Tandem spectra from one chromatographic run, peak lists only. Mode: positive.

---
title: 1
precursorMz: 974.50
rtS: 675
mzs: [414.298,415.298,432.309,433.309,450.316,881.620,899.638,900.631,901.632,915.632,950.625,957.412,961.549,974.501]
intensities: [53,20,26,10,11,11,100,67,18,9,7,9,9,8]

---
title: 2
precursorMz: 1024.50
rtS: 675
mzs: [414.304,464.286,470.273,590.209,937.602,949.628,950.631,951.650,1001.534,1009.376,1017.538,1018.576,1019.220,1019.509]
intensities: [33,50,45,35,38,100,66,29,32,29,79,67,35,40]

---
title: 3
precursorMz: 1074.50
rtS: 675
mzs: [414.301,432.310,470.271,899.639,900.644,901.647,979.595,980.596,981.595,1017.545,1018.553,1059.551,1060.554,1061.550]
intensities: [29,20,34,100,63,30,95,54,16,15,15,44,24,18]

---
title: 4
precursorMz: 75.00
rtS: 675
mzs: [53.001,53.040,55.054,56.050,59.049,60.049,61.026,69.045,70.064]
intensities: [12,6,4,8,100,8,6,11,17]

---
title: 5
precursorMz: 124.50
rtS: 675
mzs: [58.066,59.050,59.071,60.050,65.039,67.052,72.082,73.066,77.040,79.056,91.057,93.057,118.087,121.030]
intensities: [58,38,18,13,33,16,15,28,16,19,18,19,100,31]

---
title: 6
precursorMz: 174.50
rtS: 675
mzs: [130.061,131.061,135.042,143.069,149.021,157.095,158.095,161.094,162.071,162.110,163.121,171.113,171.150,172.075]
intensities: [100,23,19,18,46,22,18,21,17,29,23,17,17,24]

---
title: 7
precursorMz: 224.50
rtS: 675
mzs: [107.082,129.065,149.023,159.063,194.150,195.127,203.061,205.158,206.160,207.163,212.162,217.109,219.171,220.179]
intensities: [20,24,100,38,24,23,27,91,24,20,30,25,26,21]

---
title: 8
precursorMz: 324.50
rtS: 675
mzs: [85.026,225.101,255.112,273.171,299.145,301.142,310.204,312.217,313.160,314.168,315.139,316.140,321.134,321.262]
intensities: [44,56,48,59,59,65,100,44,75,50,93,50,60,49]

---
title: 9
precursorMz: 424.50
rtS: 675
mzs: [147.117,158.081,161.132,175.148,201.162,215.179,321.258,322.261,339.268,340.272,412.285,414.299,415.304,416.308]
intensities: [7,11,9,10,9,9,36,11,52,18,8,100,63,19]

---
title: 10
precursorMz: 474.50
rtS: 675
mzs: [337.253,412.285,414.299,415.305,416.308,430.295,445.121,454.293,455.296,464.282,466.315,470.269,471.271,472.261]
intensities: [22,47,32,81,30,30,24,90,30,53,30,100,35,23]

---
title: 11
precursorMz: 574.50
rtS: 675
mzs: [158.913,215.126,414.302,415.303,432.309,449.338,454.291,470.267,471.268,472.270,558.338,560.246,561.244,565.268]
intensities: [12,9,48,18,18,18,41,100,34,15,13,14,8,9]

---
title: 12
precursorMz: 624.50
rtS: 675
mzs: [174.886,355.067,355.262,373.273,414.298,415.305,432.310,450.319,606.189,607.192,607.307,608.184,610.189,611.183]
intensities: [40,33,60,64,94,32,45,32,100,32,45,31,46,32]

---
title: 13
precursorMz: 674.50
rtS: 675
mzs: [429.085,488.276,489.283,651.297,653.298,656.335,662.299,663.304,664.310,665.306,666.314,667.307,668.345,669.346]
intensities: [8,21,8,13,11,7,25,17,100,46,24,17,12,24]

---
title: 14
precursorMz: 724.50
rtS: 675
mzs: [644.135,701.214,702.095,703.090,707.335,708.349,709.249,709.326,710.370,711.274,712.240,713.309,717.348,718.057]
intensities: [43,42,95,59,100,84,52,88,82,47,47,64,42,46]

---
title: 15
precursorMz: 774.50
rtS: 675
mzs: [414.301,644.140,752.461,755.306,755.365,756.326,758.235,759.246,760.226,761.240,761.424,763.332,764.451,771.393]
intensities: [37,34,36,40,33,51,100,67,48,38,35,36,51,52]

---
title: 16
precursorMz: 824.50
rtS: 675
mzs: [414.298,432.307,470.270,471.267,800.406,801.375,804.440,807.403,808.482,811.338,811.415,813.380,816.317,817.393]
intensities: [93,43,100,50,53,48,47,44,64,56,53,76,65,43]

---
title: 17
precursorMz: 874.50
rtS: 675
mzs: [414.298,415.300,432.309,433.318,450.317,454.284,470.262,606.191,852.527,852.970,857.431,858.427,859.404,871.402]
intensities: [100,30,36,8,27,8,8,10,7,8,10,7,8,9]

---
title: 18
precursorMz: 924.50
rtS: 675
mzs: [414.300,415.304,432.304,433.309,464.275,900.632,901.637,902.646,904.578,906.450,912.762,913.456,918.498,921.598]
intensities: [51,37,19,11,15,100,67,16,12,11,15,13,11,12]

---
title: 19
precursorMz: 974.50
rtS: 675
mzs: [414.301,415.299,432.307,433.314,450.318,881.627,882.635,899.635,900.636,901.644,950.633,963.493,967.004,972.586]
intensities: [54,16,20,6,13,8,6,100,59,21,4,5,4,5]

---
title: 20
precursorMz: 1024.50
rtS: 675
mzs: [464.284,470.270,949.616,950.622,951.625,1002.481,1003.500,1004.615,1016.814,1017.542,1018.556,1019.480,1021.519,1022.550]
intensities: [47,64,100,58,29,40,42,29,33,53,46,29,34,46]

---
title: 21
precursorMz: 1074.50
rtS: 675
mzs: [414.299,432.307,450.324,470.266,471.272,899.640,900.638,901.646,979.601,980.599,981.600,1059.547,1060.563,1061.557]
intensities: [32,22,17,36,19,100,74,29,84,55,22,48,26,22]

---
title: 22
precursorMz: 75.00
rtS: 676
mzs: [51.022,52.027,53.001,59.048,60.044,60.051,61.028,62.020,68.047,69.044,69.070,70.066]
intensities: [9,8,17,100,4,18,16,4,6,33,4,7]

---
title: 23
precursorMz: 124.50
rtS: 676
mzs: [58.065,59.047,59.071,65.038,67.053,70.065,73.064,91.055,93.057,107.074,108.077,118.084,121.027,122.096]
intensities: [37,54,31,30,16,18,33,25,21,22,23,100,52,20]

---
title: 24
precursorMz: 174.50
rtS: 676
mzs: [73.065,93.068,115.054,130.065,131.073,135.045,137.094,149.022,157.107,161.094,162.111,163.039,170.100,172.075]
intensities: [20,18,14,100,24,18,13,35,14,13,26,13,13,12]

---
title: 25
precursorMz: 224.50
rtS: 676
mzs: [69.069,93.070,133.098,145.100,149.023,159.063,177.126,203.063,205.158,206.162,212.162,217.109,219.170,220.182]
intensities: [23,27,17,18,68,35,17,17,100,31,25,21,18,39]

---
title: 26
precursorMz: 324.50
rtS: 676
mzs: [85.027,210.080,273.174,281.181,295.215,299.136,301.127,310.206,311.179,312.220,313.166,315.138,317.149,321.260]
intensities: [55,61,54,56,58,63,67,100,62,62,56,71,69,58]

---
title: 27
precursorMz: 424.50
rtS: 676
mzs: [147.116,158.079,159.116,161.130,175.147,201.162,215.178,321.256,322.260,339.266,340.270,414.297,415.302,416.305]
intensities: [6,8,6,8,6,8,7,31,11,46,12,100,54,11]

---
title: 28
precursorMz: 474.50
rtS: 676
mzs: [337.252,341.017,412.285,414.302,415.304,430.296,445.120,454.295,455.294,464.284,465.285,466.309,470.269,471.275]
intensities: [20,22,40,59,62,26,25,97,34,83,23,30,100,41]

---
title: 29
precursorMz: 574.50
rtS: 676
mzs: [414.301,415.304,432.309,433.311,449.336,450.337,454.292,455.291,470.266,471.269,472.266,547.301,551.243,558.352]
intensities: [100,38,38,15,40,15,48,16,98,34,12,24,9,8]

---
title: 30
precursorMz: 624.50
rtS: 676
mzs: [174.886,355.264,373.273,414.301,415.302,432.309,450.317,606.190,607.197,607.308,608.191,608.313,610.180,611.186]
intensities: [34,45,55,72,25,46,28,100,50,38,33,27,56,31]

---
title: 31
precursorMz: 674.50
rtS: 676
mzs: [429.095,430.093,488.282,628.163,644.143,661.244,662.293,663.280,664.308,665.314,666.329,667.319,669.319,671.292]
intensities: [13,12,16,13,11,10,19,24,100,45,11,13,10,12]

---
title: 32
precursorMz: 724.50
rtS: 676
mzs: [702.103,703.208,703.292,704.101,705.335,706.144,707.319,708.344,709.271,709.354,713.335,718.079,718.423,719.247]
intensities: [73,39,36,44,32,31,100,31,53,55,32,46,40,35]

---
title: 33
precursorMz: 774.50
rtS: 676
mzs: [414.302,644.147,753.323,754.331,756.379,757.378,758.228,759.366,760.213,761.191,767.262,767.330,768.374,771.380]
intensities: [65,62,61,76,48,68,100,59,48,64,61,54,56,65]

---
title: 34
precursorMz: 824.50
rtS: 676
mzs: [414.295,432.314,454.287,470.265,702.103,801.385,803.407,804.436,805.431,813.398,815.363,816.411,817.427,821.363]
intensities: [70,29,38,100,27,27,29,34,24,36,38,35,27,25]

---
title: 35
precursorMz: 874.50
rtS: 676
mzs: [339.264,414.301,415.298,432.307,433.306,450.317,451.323,470.264,606.188,851.497,853.191,861.279,861.438,869.382]
intensities: [7,100,29,31,11,29,8,12,16,8,9,9,8,8]

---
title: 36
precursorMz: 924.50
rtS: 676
mzs: [414.306,415.304,432.310,433.313,464.282,606.188,899.617,900.649,901.362,901.634,903.475,905.515,917.469,921.360]
intensities: [69,62,24,25,38,23,18,100,28,51,18,17,20,19]

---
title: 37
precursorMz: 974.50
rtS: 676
mzs: [414.303,415.306,432.312,433.318,450.327,466.318,881.629,899.640,900.642,901.639,902.653,950.629,951.614,961.508]
intensities: [53,15,22,6,10,6,9,100,59,23,6,6,5,7]

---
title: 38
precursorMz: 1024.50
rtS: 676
mzs: [414.301,464.282,465.284,470.274,922.517,949.615,950.627,951.654,1001.568,1003.527,1011.381,1017.486,1017.564,1024.493]
intensities: [19,65,18,32,21,100,57,21,22,24,19,25,26,25]

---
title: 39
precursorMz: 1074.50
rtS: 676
mzs: [414.298,432.309,470.266,899.630,900.640,901.646,979.590,980.594,981.598,982.598,1017.552,1059.544,1060.548,1061.556]
intensities: [26,20,38,95,60,21,100,54,24,12,19,61,49,23]

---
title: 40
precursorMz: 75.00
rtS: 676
mzs: [53.002,53.039,58.065,59.050,61.032,65.038,69.045]
intensities: [10,5,4,100,17,7,10]

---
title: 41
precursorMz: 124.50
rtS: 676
mzs: [58.065,59.049,59.072,65.038,70.064,72.081,73.064,77.038,91.053,93.059,103.051,109.068,118.085,121.029]
intensities: [60,43,22,28,31,17,28,20,18,17,16,22,100,22]

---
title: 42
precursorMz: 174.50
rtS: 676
mzs: [55.053,59.047,73.064,81.068,91.052,93.069,117.065,121.032,130.063,135.042,149.021,162.112,163.037,163.117]
intensities: [20,19,22,28,23,19,17,17,100,17,49,22,18,17]

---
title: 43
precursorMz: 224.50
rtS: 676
mzs: [73.064,93.070,129.067,149.025,159.067,171.138,205.160,206.163,207.157,212.163,213.154,217.108,219.175,220.184]
intensities: [18,21,24,63,27,18,100,17,26,28,22,19,20,38]

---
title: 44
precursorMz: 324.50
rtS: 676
mzs: [185.122,215.118,229.142,273.167,287.146,293.179,301.143,308.229,310.202,312.222,313.168,315.135,317.126,321.261]
intensities: [77,66,62,59,67,54,71,59,100,81,97,63,52,94]

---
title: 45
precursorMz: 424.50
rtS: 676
mzs: [76.038,147.115,158.081,161.133,175.148,201.163,215.181,321.259,322.261,339.270,340.273,414.299,415.305,416.307]
intensities: [6,6,8,9,7,7,8,32,9,41,12,100,56,10]

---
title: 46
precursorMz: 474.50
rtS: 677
mzs: [337.250,341.016,412.283,414.302,415.303,430.295,454.291,455.295,464.282,465.284,466.308,470.267,471.272,472.261]
intensities: [18,25,36,36,64,22,100,31,72,25,25,94,33,20]

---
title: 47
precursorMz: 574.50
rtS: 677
mzs: [158.911,215.125,414.302,415.303,416.306,432.305,449.335,454.291,455.299,470.267,471.273,472.270,558.349,560.244]
intensities: [12,7,82,29,7,19,20,43,12,100,38,12,9,9]

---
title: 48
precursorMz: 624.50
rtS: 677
mzs: [174.887,355.069,355.266,373.277,414.301,432.308,602.359,606.191,607.194,607.312,608.189,610.181,611.189,612.187]
intensities: [33,24,43,52,73,33,30,100,33,36,33,51,32,35]

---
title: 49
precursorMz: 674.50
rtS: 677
mzs: [488.281,644.143,651.312,652.394,653.357,661.273,662.293,663.308,663.449,664.310,665.312,666.320,667.294,667.345]
intensities: [24,14,21,13,12,14,34,21,11,100,50,22,20,11]

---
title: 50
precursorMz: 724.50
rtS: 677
mzs: [700.312,701.377,702.109,704.105,707.339,708.340,709.220,709.341,711.271,712.288,718.079,719.247,720.089,722.257]
intensities: [31,35,34,46,100,56,33,38,41,32,33,35,47,30]

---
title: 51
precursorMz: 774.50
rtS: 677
mzs: [414.299,644.148,752.286,755.378,757.369,758.220,759.233,760.240,761.393,762.055,767.369,769.344,770.418,772.326]
intensities: [46,41,69,73,89,100,55,71,60,56,52,54,45,41]

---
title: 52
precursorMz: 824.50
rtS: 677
mzs: [414.297,432.312,454.287,470.263,801.405,802.383,804.428,808.478,811.263,814.382,815.360,817.414,819.423,822.945]
intensities: [52,34,33,100,87,31,32,44,38,37,32,39,43,32]

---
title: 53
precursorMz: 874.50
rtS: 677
mzs: [414.299,415.305,432.311,450.316,470.265,606.190,852.480,853.340,860.403,861.367,861.461,864.491,869.308,870.381]
intensities: [100,26,42,30,12,10,7,9,9,7,9,6,6,6]

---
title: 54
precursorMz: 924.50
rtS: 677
mzs: [414.301,415.306,432.313,433.317,464.286,470.269,900.643,901.645,902.634,905.766,906.282,914.914,921.513,922.023]
intensities: [58,50,21,21,17,16,100,37,15,21,18,17,22,17]

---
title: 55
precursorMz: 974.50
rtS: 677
mzs: [414.304,415.304,432.316,433.311,450.326,464.290,466.318,881.632,882.640,899.645,900.646,901.651,915.645,950.614]
intensities: [47,17,20,8,13,5,5,13,5,100,64,17,6,10]

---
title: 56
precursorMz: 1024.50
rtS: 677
mzs: [414.302,464.284,470.268,949.622,950.627,951.611,1001.571,1002.546,1008.481,1010.549,1015.550,1016.456,1017.566,1018.550]
intensities: [36,31,33,100,67,36,23,24,26,32,54,26,55,28]

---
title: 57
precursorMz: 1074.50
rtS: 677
mzs: [414.299,432.312,450.318,470.266,899.637,900.636,901.639,979.594,980.602,981.601,1017.552,1059.559,1060.549,1061.555]
intensities: [25,15,10,31,100,67,27,89,60,22,14,56,38,19]

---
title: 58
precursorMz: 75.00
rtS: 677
mzs: [53.001,53.038,59.049,60.079,69.045,70.064,72.081]
intensities: [8,7,100,9,15,7,7]

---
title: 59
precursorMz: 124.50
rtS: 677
mzs: [55.056,58.065,59.050,59.074,65.039,70.067,72.081,73.066,77.039,105.070,107.066,108.082,118.087,122.098]
intensities: [12,49,32,17,29,15,14,33,18,13,15,12,100,11]

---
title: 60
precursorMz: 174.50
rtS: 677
mzs: [73.066,84.960,91.054,95.087,105.073,115.058,118.071,130.067,131.070,135.044,149.023,155.101,162.113,163.075]
intensities: [31,27,28,23,34,26,24,100,36,32,53,30,37,25]

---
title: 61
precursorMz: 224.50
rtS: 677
mzs: [55.054,91.052,93.068,145.099,149.024,159.067,177.129,203.143,205.158,206.167,207.164,212.166,220.182,222.115]
intensities: [17,19,22,26,90,27,21,19,100,18,17,21,32,17]

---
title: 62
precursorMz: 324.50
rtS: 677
mzs: [185.118,215.121,229.144,273.173,293.198,299.140,301.142,309.217,310.200,312.213,313.158,315.135,317.118,321.256]
intensities: [47,63,54,48,44,91,43,53,93,42,100,64,54,62]

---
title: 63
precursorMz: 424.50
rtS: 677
mzs: [147.115,158.080,159.116,161.132,175.148,201.163,215.179,321.257,322.260,339.268,340.272,414.299,415.305,416.307]
intensities: [7,9,7,10,8,8,8,33,10,44,12,100,56,12]

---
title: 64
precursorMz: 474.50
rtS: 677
mzs: [339.268,412.287,414.300,415.305,430.295,445.122,454.295,455.297,464.286,465.291,466.308,470.269,471.273,472.267]
intensities: [19,34,60,60,24,19,97,34,73,24,24,100,39,22]

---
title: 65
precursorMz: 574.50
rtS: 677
mzs: [158.911,215.126,414.301,415.304,432.312,433.319,449.337,454.294,455.297,470.268,471.273,472.262,560.246,561.241]
intensities: [11,8,56,21,16,9,12,36,14,100,30,13,11,9]

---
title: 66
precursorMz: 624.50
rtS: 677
mzs: [174.886,355.067,355.263,373.273,414.302,432.309,448.305,602.364,606.189,607.192,607.302,608.190,610.176,612.186]
intensities: [37,26,43,49,56,32,34,43,100,49,45,28,45,30]

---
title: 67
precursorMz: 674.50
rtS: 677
mzs: [486.268,488.280,644.147,651.310,655.330,657.267,661.247,662.293,663.298,664.311,665.320,666.313,667.312,669.334]
intensities: [11,17,12,32,11,8,14,56,33,100,42,17,15,16]

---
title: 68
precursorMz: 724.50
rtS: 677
mzs: [628.170,666.131,701.366,702.116,702.321,703.314,704.101,705.103,706.405,707.338,708.337,709.330,715.327,718.075]
intensities: [40,42,41,88,45,61,52,46,42,100,82,47,74,44]

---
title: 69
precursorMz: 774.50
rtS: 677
mzs: [414.306,606.179,628.180,644.155,753.360,756.379,758.225,759.214,760.395,764.465,765.438,768.351,769.367,770.392]
intensities: [67,32,34,43,36,35,100,68,33,35,38,35,36,35]

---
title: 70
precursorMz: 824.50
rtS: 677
mzs: [414.298,415.309,432.307,449.339,470.261,471.272,666.116,804.503,806.478,811.380,812.358,813.416,815.389,817.444]
intensities: [100,27,35,27,100,29,30,30,24,24,35,39,26,37]

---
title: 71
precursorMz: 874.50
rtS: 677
mzs: [414.301,415.302,432.310,433.312,450.321,470.271,606.191,851.949,860.747,861.438,862.468,863.374,871.393,871.503]
intensities: [100,32,35,7,28,12,15,7,8,8,10,10,14,11]

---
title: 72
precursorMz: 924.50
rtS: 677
mzs: [414.304,415.305,432.309,433.316,450.330,464.285,900.645,901.648,902.668,903.453,905.473,917.459,919.466,921.530]
intensities: [37,43,24,13,14,23,100,33,18,15,17,13,11,11]

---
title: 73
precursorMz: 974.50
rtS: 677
mzs: [414.304,415.304,432.308,450.323,881.623,882.615,899.635,900.641,901.639,950.621,951.635,957.445,961.484,962.566]
intensities: [45,19,26,13,10,6,100,52,19,6,8,7,6,10]

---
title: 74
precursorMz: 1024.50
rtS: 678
mzs: [464.281,470.266,590.217,949.625,950.618,951.621,1001.542,1003.555,1010.605,1017.541,1018.544,1019.379,1020.826,1021.529]
intensities: [63,29,28,100,69,34,52,35,33,47,44,26,27,38]

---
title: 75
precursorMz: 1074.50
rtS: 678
mzs: [414.301,432.309,470.266,899.633,900.641,901.637,979.592,980.586,981.590,1017.553,1059.539,1060.538,1061.534,1065.527]
intensities: [27,15,39,100,60,29,83,52,24,22,57,44,23,10]

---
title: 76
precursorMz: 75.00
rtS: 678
mzs: [53.002,59.048,60.050,60.081,61.035,69.042,70.063,72.081]
intensities: [13,100,6,4,19,18,4,8]

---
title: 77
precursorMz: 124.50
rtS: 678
mzs: [58.065,59.049,59.073,65.040,70.065,72.080,73.066,77.038,93.056,108.083,114.092,118.087,120.084,122.097]
intensities: [41,39,17,30,13,21,25,14,12,10,29,100,10,16]

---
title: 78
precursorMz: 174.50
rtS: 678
mzs: [73.066,91.056,93.069,107.084,130.067,131.077,133.064,135.043,135.105,143.087,149.024,157.098,161.092,162.112]
intensities: [28,22,33,19,100,22,20,23,23,29,53,22,19,26]

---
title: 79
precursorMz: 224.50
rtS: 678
mzs: [73.065,93.069,135.116,149.023,149.132,159.066,177.128,203.061,205.158,206.164,207.132,217.108,219.171,220.181]
intensities: [15,21,18,60,17,34,20,15,100,21,15,15,16,38]

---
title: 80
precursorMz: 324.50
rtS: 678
mzs: [182.090,209.123,241.095,273.172,283.111,299.139,301.140,309.230,310.202,311.213,312.218,313.160,315.138,321.258]
intensities: [51,58,67,100,53,88,59,56,80,62,70,75,89,51]

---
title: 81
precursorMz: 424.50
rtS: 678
mzs: [147.116,158.080,161.132,175.147,201.164,213.162,215.178,321.257,322.261,339.267,340.272,414.299,415.304,416.306]
intensities: [8,12,9,8,9,7,9,36,11,47,16,100,56,14]

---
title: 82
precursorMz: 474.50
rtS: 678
mzs: [412.284,414.302,415.306,416.308,430.295,445.121,454.294,455.296,464.287,465.283,466.313,470.269,471.274,472.262]
intensities: [39,64,63,21,23,21,95,37,72,31,28,100,38,23]

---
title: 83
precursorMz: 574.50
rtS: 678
mzs: [158.911,414.297,415.300,432.309,449.338,450.340,454.292,455.295,470.265,471.267,472.264,547.302,558.342,565.253]
intensities: [13,62,28,28,28,15,39,12,100,35,11,14,12,12]

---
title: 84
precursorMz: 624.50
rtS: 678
mzs: [174.887,355.264,373.275,414.304,432.311,601.307,602.369,606.190,607.189,607.317,608.190,610.183,611.185,621.268]
intensities: [41,44,52,54,28,30,26,100,47,51,41,55,31,33]

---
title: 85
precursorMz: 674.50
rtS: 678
mzs: [486.260,488.276,651.315,655.273,657.231,657.342,661.244,662.298,663.296,664.308,665.305,666.308,667.307,669.312]
intensities: [11,17,15,10,10,10,12,43,30,100,59,19,21,11]

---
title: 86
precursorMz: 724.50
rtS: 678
mzs: [644.151,701.373,702.094,703.107,705.273,706.375,707.315,707.376,708.312,709.316,711.333,713.346,715.308,721.354]
intensities: [43,61,50,39,39,51,68,39,45,88,72,93,100,39]

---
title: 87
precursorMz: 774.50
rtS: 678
mzs: [414.301,650.149,750.417,751.376,753.352,757.319,758.220,759.379,760.214,761.369,763.311,765.315,767.337,769.357]
intensities: [40,39,39,35,43,49,100,81,49,48,35,51,83,60]

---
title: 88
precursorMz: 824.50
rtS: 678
mzs: [414.298,415.303,470.268,803.286,805.441,808.477,811.378,814.444,815.408,818.419,822.228,822.374,822.506,824.496]
intensities: [100,25,88,27,27,26,29,25,38,25,22,24,23,46]

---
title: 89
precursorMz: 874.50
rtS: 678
mzs: [414.301,415.304,432.313,450.325,470.272,606.190,644.148,854.207,862.377,863.413,866.466,867.360,867.493,869.342]
intensities: [100,21,29,21,17,10,8,15,9,8,10,8,12,13]

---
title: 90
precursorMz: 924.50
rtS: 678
mzs: [414.300,415.301,432.311,433.313,464.283,644.144,900.538,900.636,901.636,902.656,910.324,917.454,918.486,919.383]
intensities: [44,53,14,16,18,14,14,100,64,15,13,13,18,16]

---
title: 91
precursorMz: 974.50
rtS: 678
mzs: [414.298,415.302,432.305,433.311,450.319,466.312,881.620,882.627,899.640,900.638,901.635,960.238,961.566,971.766]
intensities: [42,15,27,8,13,6,8,6,100,55,26,7,9,6]

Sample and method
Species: Homo sapiens
Instrument: TripleTOF 5600+
This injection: clinical group: NASH with hepatocellular carcinoma; method: SWATH positive mode; material: serum
Dataset: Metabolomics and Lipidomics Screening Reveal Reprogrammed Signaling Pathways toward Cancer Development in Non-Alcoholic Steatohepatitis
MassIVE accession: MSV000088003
